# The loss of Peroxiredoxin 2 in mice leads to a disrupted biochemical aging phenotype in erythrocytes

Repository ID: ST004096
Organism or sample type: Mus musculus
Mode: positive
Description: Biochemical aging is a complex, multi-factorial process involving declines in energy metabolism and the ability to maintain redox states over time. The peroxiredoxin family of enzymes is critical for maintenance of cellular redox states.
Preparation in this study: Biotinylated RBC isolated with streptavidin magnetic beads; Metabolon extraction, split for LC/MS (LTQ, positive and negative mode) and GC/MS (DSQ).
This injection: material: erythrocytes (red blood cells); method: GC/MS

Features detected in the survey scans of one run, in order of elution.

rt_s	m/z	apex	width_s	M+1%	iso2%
372	218.3	8.1e4	1	-	-
372	204.7	8.4e4	1	-	-
373	160.1	3.4e5	2	-	-
373	144.1	1.5e5	3	-	-
373	84.0	1.1e5	2	-	-
373	143.2	1.6e5	2	-	-
373	98.2	1.1e5	2	-	-
374	127.1	1.4e5	2	-	-
374	128.0	2.8e5	2	-	-
374	100.1	2.8e5	1	-	-
374	169.5	1.6e5	2	-	-
374	84.2	7.7e4	3	-	-
374	96.4	6.6e4	1	-	-
374	99.7	9.9e4	2	-	-
376	191.2	9.3e4	3	-	-
376	66.1	8.4e4	2	-	-
377	76.1	1.0e5	5	-	-
377	146.6	1.3e5	1	-	-
377	301.3	6.9e4	2	-	-
377	187.9	8.5e4	2	-	-
379	209.1	1.0e5	1	-	-
379	221.2	8.4e4	1	-	-
379	189.2	7.9e4	2	-	-
380	206.4	1.1e5	2	-	-
380	145.9	6.8e4	2	-	-
380	298.1	6.6e4	3	-	-
381	69.1	1.6e5	3	-	-
383	218.3	6.8e4	1	-	-
383	158.1	2.0e5	1	-	-
384	76.5	1.1e5	2	-	-
384	120.1	7.8e4	3	-	-
384	77.1	2.5e5	8	-	-
384	316.2	1.5e5	1	35	-
384	76.1	1.3e5	3	-	-
384	266.1	1.1e5	1	-	-
384	100.1	1.1e5	3	-	-
385	71.7	8.7e4	4	-	-
385	151.3	6.8e4	1	-	-
385	145.8	8.4e4	3	-	-
385	341.1	6.8e4	1	-	-
385	192.3	9.3e4	3	-	-
385	149.2	9.2e4	3	-	-
385	191.1	9.0e4	2	-	-
385	131.0	7.4e4	2	-	-
386	72.2	3.3e5	3	-	-
386	148.1	1.4e5	3	-	-
386	59.1	1.3e5	2	-	-
386	66.1	1.0e5	1	-	-
386	215.4	7.1e4	1	-	-
386	51.2	6.7e4	1	-	-
386	216.2	1.9e5	1	-	-
386	140.9	1.4e5	2	-	-
386	71.1	6.9e4	2	-	-
387	209.2	1.0e5	2	-	-
387	68.0	7.6e4	3	-	-
387	112.2	2.5e5	2	-	-
387	56.2	1.2e5	2	-	-
387	224.2	1.0e5	1	-	-
387	341.1	1.5e5	2	33	-
387	98.2	7.3e4	2	-	-
388	58.2	7.0e4	4	-	-
388	206.2	1.0e5	2	-	-
389	193.1	6.8e4	3	-	-
389	192.0	1.0e5	1	-	-
389	146.3	7.9e4	2	-	-
389	174.0	1.4e5	1	-	-
390	174.3	1.3e5	2	11	-
390	209.2	9.2e4	1	-	-
390	86.1	6.7e4	1	-	-
390	192.2	8.4e4	6	-	-
390	66.0	8.0e4	4	-	-
390	205.7	7.5e4	2	-	-
392	298.9	8.1e4	3	-	-
393	72.6	2.1e5	1	-	-
393	191.1	1.0e5	7	-	-
393	149.0	1.0e5	1	17	-
393	147.9	9.5e4	2	-	-
394	193.2	8.6e4	2	-	-
394	145.3	9.2e4	3	-	-
395	146.3	9.6e4	2	-	-
397	260.1	7.3e4	1	-	-
399	96.2	8.3e4	1	-	-
399	466.2	7.7e4	2	-	-
399	206.2	6.7e4	2	-	-
399	133.1	7.7e4	5	-	-
401	146.1	8.6e4	6	-	-
402	192.1	9.9e4	2	-	-
403	96.1	9.5e4	1	-	-
404	188.3	8.1e4	1	-	-
404	146.4	1.4e5	2	-	-
405	72.1	3.5e5	1	-	-
405	206.5	3.1e5	3	-	-
405	191.1	2.4e5	1	-	-
405	410.1	1.8e5	1	37	27
405	76.1	1.2e5	3	-	-
405	193.1	1.1e5	4	19	-
405	294.3	7.2e4	2	-	-
405	281.2	2.8e5	1	23	-
405	295.1	2.8e5	2	-	-
405	209.1	2.2e5	3	-	-
405	225.3	1.2e5	1	19	-
405	205.7	1.2e5	2	-	-
405	151.2	1.2e5	2	-	-
405	116.1	1.1e5	1	-	-
405	59.1	1.1e5	3	-	-
405	296.2	9.5e4	1	-	-
405	229.2	8.1e4	1	-	-
405	221.2	8.0e4	2	-	-
405	160.3	6.8e4	1	19	-
405	149.1	7.6e4	3	-	-
405	322.3	7.4e4	2	-	-
405	68.1	6.5e4	2	-	-
406	211.1	1.4e5	1	14	-
406	205.9	1.4e5	1	-	-
406	283.1	1.2e5	1	20	-
406	293.9	8.8e4	1	-	-
406	192.1	8.3e4	3	-	-
406	249.1	7.9e4	2	-	-
406	296.9	7.8e4	1	-	-
406	322.1	6.9e4	1	-	-
406	299.3	2.1e5	3	-	-
406	168.1	1.2e5	1	19	-
406	297.5	1.0e5	2	-	-
406	71.3	9.6e4	2	-	-
406	210.1	9.2e4	2	-	-
406	58.1	6.6e4	2	-	-
406	280.2	6.5e4	2	-	-
406	71.9	1.7e5	2	-	-
406	115.3	6.9e4	2	-	-
407	144.2	2.1e5	3	-	-
407	186.2	2.0e5	1	-	-
407	70.1	1.8e5	3	-	-
407	145.1	1.1e5	2	-	-
407	160.0	1.0e5	1	-	-
407	56.1	8.0e4	1	-	-
407	145.9	7.6e4	3	-	-
407	116.0	1.2e5	1	-	-
408	120.0	9.2e4	1	-	-
409	192.3	8.2e4	2	-	-
409	86.1	1.3e5	1	-	-
410	66.0	7.0e4	1	-	-
410	146.3	1.2e5	3	-	-
410	245.3	1.0e5	1	-	-
411	282.2	6.5e4	1	-	-
412	221.1	1.1e5	2	-	-
412	146.0	7.3e4	2	-	-
413	145.3	8.2e4	1	-	-
413	66.1	6.7e4	1	-	-
413	69.0	1.2e5	5	-	-
413	96.0	6.8e4	2	-	-
414	201.4	8.2e4	2	-	-
414	133.1	3.0e5	1	13	9
414	148.2	2.2e5	1	-	-
414	116.1	2.1e5	1	-	-
414	189.2	1.9e5	1	-	-
414	149.2	1.9e5	1	-	-
414	117.1	1.8e5	1	-	-
414	131.0	1.5e5	1	-	-
414	306.2	1.3e5	1	-	-
414	71.2	1.3e5	1	-	-
414	279.2	1.0e5	1	-	-
414	190.2	9.8e4	1	-	-
414	191.2	9.1e4	2	-	-
414	163.2	8.7e4	1	-	-
414	200.2	8.4e4	1	-	-
414	201.9	8.3e4	1	-	-
414	221.1	8.2e4	2	-	-
414	57.1	7.2e4	2	-	-
414	278.2	2.7e5	1	-	-
414	216.1	2.4e5	1	-	-
414	59.1	2.2e5	2	-	-
414	146.2	1.4e5	2	-	-
414	187.6	1.3e5	1	-	-
414	132.0	1.3e5	1	-	-
414	280.1	1.0e5	1	-	-
414	70.1	8.1e4	2	-	-
414	103.1	7.4e4	1	-	-
415	255.2	3.0e5	1	-	-
415	114.2	1.5e5	2	-	-
415	215.2	1.1e5	2	-	-
415	132.8	8.4e4	2	-	-
415	86.2	8.1e4	2	-	-
415	167.1	7.9e4	1	-	-
415	158.3	7.7e4	1	-	-
415	213.2	6.9e4	1	-	-
415	130.1	6.8e4	2	-	-
415	299.1	6.7e4	3	-	-
415	239.5	1.2e5	2	-	-
415	58.1	1.2e5	2	-	-
415	182.3	1.2e5	1	-	-
415	257.0	9.4e4	2	-	-
415	85.0	7.7e4	1	-	-
415	86.0	8.2e4	2	-	-
415	96.2	7.7e4	2	-	-
416	281.3	7.0e4	2	-	-
416	215.2	1.1e5	1	-	-
416	117.1	1.4e5	1	-	-
417	221.2	1.6e5	1	-	-
417	198.2	6.6e4	1	-	-
417	222.2	6.7e4	1	-	-
418	206.6	1.6e5	3	-	-
419	299.3	6.5e4	2	33	-
420	188.3	8.0e4	3	-	-
420	78.1	7.0e4	6	-	-
421	131.1	7.1e4	2	-	-
421	146.2	8.0e4	2	-	-
422	75.0	3.2e5	2	-	-
422	116.1	1.3e5	2	-	-
422	98.1	1.2e5	1	-	-
422	115.3	8.3e4	2	-	-
422	56.0	8.1e4	3	-	-
422	173.3	7.9e4	1	-	-
422	59.1	7.6e4	2	-	-
422	72.1	3.0e5	2	-	-
422	58.2	2.0e5	2	-	-
422	126.1	1.9e5	2	-	-
422	69.0	1.7e5	2	-	-
422	117.1	1.4e5	1	-	-
422	100.2	8.7e4	2	-	-
422	115.0	8.6e4	1	-	-
422	281.3	8.0e4	2	-	-
422	172.4	7.3e4	2	-	-
422	74.0	1.5e5	2	-	-
422	192.2	8.7e4	4	-	-
423	206.4	9.1e4	5	-	-
424	209.1	8.4e4	1	22	-
424	55.2	7.5e4	2	-	-
425	76.0	1.2e5	4	-	-
425	99.1	8.2e4	1	-	-
425	208.1	1.3e5	4	-	-
425	96.2	1.2e5	1	-	-
426	112.1	2.3e5	1	-	-
426	95.8	1.1e5	2	-	-
426	191.1	8.7e4	4	-	-
426	56.2	7.7e4	3	-	-
426	72.2	2.5e5	3	-	-
426	221.2	1.3e5	2	-	-
426	216.3	7.8e4	1	-	-
426	115.2	7.5e4	1	-	-
426	291.2	3.2e5	1	-	-
426	292.3	2.4e5	1	25	18
426	220.2	2.3e5	1	-	-
426	133.0	1.6e5	1	-	-
426	57.1	1.5e5	2	-	-
426	148.2	1.4e5	3	-	-
426	217.0	1.2e5	1	-	-
426	118.2	1.2e5	1	-	-
426	203.1	1.1e5	1	-	-
426	131.1	1.1e5	1	-	-
426	149.2	1.1e5	2	-	-
426	132.0	1.1e5	1	-	-
426	119.1	1.0e5	2	-	-
426	129.2	1.0e5	2	-	-
426	204.1	7.6e4	1	-	-
426	115.9	7.2e4	1	-	-
426	129.9	6.6e4	2	-	-
427	100.2	2.0e5	1	-	-
427	59.1	1.3e5	2	-	-
427	101.2	1.1e5	2	-	-
427	128.2	1.1e5	3	-	-
427	146.6	2.0e5	5	-	-
428	206.0	8.9e4	4	-	-
429	187.9	7.0e4	3	-	-
430	206.7	2.1e5	2	-	-
430	96.0	1.1e5	1	-	-
431	72.2	1.1e5	1	-	-
432	65.9	6.5e4	2	-	-
432	191.0	1.0e5	2	-	-
434	192.2	7.3e4	1	-	-
435	209.1	9.2e4	3	-	-
435	191.1	1.0e5	1	-	-
436	206.6	1.4e5	3	-	-
436	281.1	1.4e5	1	-	-
437	72.5	1.5e5	2	-	-
437	76.7	9.9e4	2	-	-
438	66.1	8.7e4	1	-	-
439	208.1	1.4e5	2	-	-
439	72.1	9.8e4	2	-	-
439	114.0	9.0e4	1	-	-
439	59.1	7.2e4	6	-	-
439	270.3	6.8e4	1	-	-
440	133.0	1.1e5	1	-	-
441	282.1	6.5e4	1	-	-
441	146.5	8.2e4	2	-	-
442	192.0	7.2e4	3	-	-
443	244.2	1.2e5	1	-	-
443	120.0	8.0e4	1	-	-
443	243.3	6.6e4	1	-	-
444	133.1	9.5e4	1	-	-
444	56.1	1.4e5	1	-	-
444	123.8	1.1e5	1	-	-
444	96.1	9.3e4	2	-	-
444	67.9	8.5e4	2	-	-
444	69.3	8.0e4	2	-	-
444	82.2	6.8e4	1	-	-
444	55.1	6.7e4	1	-	-
445	68.4	8.2e4	1	-	-
445	74.1	9.4e4	5	-	-
445	281.3	8.2e4	2	-	-
446	146.2	7.2e4	2	-	-
446	281.1	1.7e5	2	-	-
446	72.2	1.6e5	4	-	-
447	59.1	7.0e4	3	-	-
447	208.1	1.7e5	1	-	-
448	206.6	1.7e5	2	-	-
448	149.2	6.7e4	1	-	-
449	146.7	2.5e5	2	-	-
449	72.2	1.3e5	2	-	-
449	69.1	8.6e4	6	-	-
449	191.2	8.8e4	1	-	-
451	206.6	1.1e5	1	-	-
452	131.1	6.7e4	2	-	-
452	146.0	9.2e4	3	-	-
453	133.1	9.0e4	1	-	-
453	76.1	7.2e4	5	-	-
454	96.0	6.6e4	2	-	-
454	191.3	8.1e4	2	-	-
454	209.1	9.3e4	2	-	-
455	282.2	7.5e4	1	-	-
455	130.8	6.6e4	1	-	-
456	146.3	7.6e4	2	-	-
456	74.6	7.5e4	2	-	-
456	148.2	9.0e4	6	-	-
456	76.1	8.4e4	6	-	-
457	191.1	7.7e4	5	-	-
457	205.3	6.5e4	2	-	-
458	148.1	1.0e5	3	-	-
459	252.2	1.1e5	1	-	-
459	96.4	9.4e4	1	-	-
460	146.2	1.7e5	2	-	-
460	280.8	7.0e4	2	-	-
460	188.3	6.6e4	2	-	-
460	145.7	1.6e5	2	-	-
460	229.2	7.8e4	1	-	-
460	230.3	1.1e5	1	15	-
460	69.0	1.0e5	3	-	-
461	132.3	7.8e4	1	-	-
461	163.1	1.9e5	1	-	-
463	68.7	9.3e4	2	-	-
463	75.3	1.2e5	1	-	-
464	132.9	8.9e4	2	-	-
464	206.3	7.4e4	4	-	-
464	160.0	7.0e4	2	18	20
465	71.1	3.1e5	2	-	-
465	58.2	1.2e5	2	-	-
465	70.1	9.2e4	2	-	-
465	281.1	2.6e5	2	32	22
465	74.3	7.5e4	3	-	-
466	96.1	6.5e4	3	-	-
467	191.0	8.5e4	3	-	-
468	280.8	1.1e5	2	-	-
468	66.0	1.5e5	1	-	-
468	131.2	1.1e5	3	-	-
468	267.2	6.8e4	2	-	-
468	265.2	3.0e5	1	-	-
468	149.1	2.4e5	1	-	-
468	59.1	1.5e5	1	-	-
468	149.9	1.4e5	2	-	-
468	266.1	1.3e5	1	-	-
468	145.6	1.1e5	3	-	-
468	150.3	9.8e4	2	-	-
468	251.2	7.9e4	2	-	-
469	177.1	1.6e5	2	-	-
469	146.1	1.6e5	2	-	-
469	145.1	1.0e5	2	-	-
469	58.1	7.4e4	3	-	-
469	206.2	1.3e5	2	-	-
469	84.2	1.2e5	1	-	-
469	132.1	7.4e4	2	-	-
470	72.3	1.9e5	2	-	-
470	89.1	1.7e5	1	-	-
470	103.1	1.3e5	1	-	-
470	70.1	1.0e5	3	-	-
470	64.4	8.5e4	2	-	-
470	221.2	6.9e4	1	-	-
470	78.1	3.4e5	1	-	-
470	133.1	3.3e5	2	13	-
470	105.1	3.0e5	1	-	-
470	90.1	2.9e5	1	-	-
470	65.1	2.7e5	1	-	-
470	79.0	2.2e5	1	-	-
470	55.2	1.9e5	1	-	-
470	285.1	1.5e5	1	31	-
470	56.2	1.4e5	2	-	-
470	69.1	1.4e5	2	-	-
470	76.1	1.1e5	3	-	-
470	119.1	1.1e5	2	-	-
470	115.1	1.1e5	1	-	-
470	51.1	1.1e5	1	-	-
470	280.3	1.0e5	2	-	-
470	267.1	9.6e4	1	27	-
470	369.1	8.9e4	2	-	-
470	308.0	7.7e4	1	-	-
470	249.1	6.8e4	1	-	-
470	299.1	6.6e4	2	-	-
470	120.3	6.5e4	2	-	-
470	104.1	2.3e5	1	-	-
470	117.0	1.4e5	2	-	-
470	209.2	1.2e5	2	-	-
470	193.1	8.1e4	1	-	-
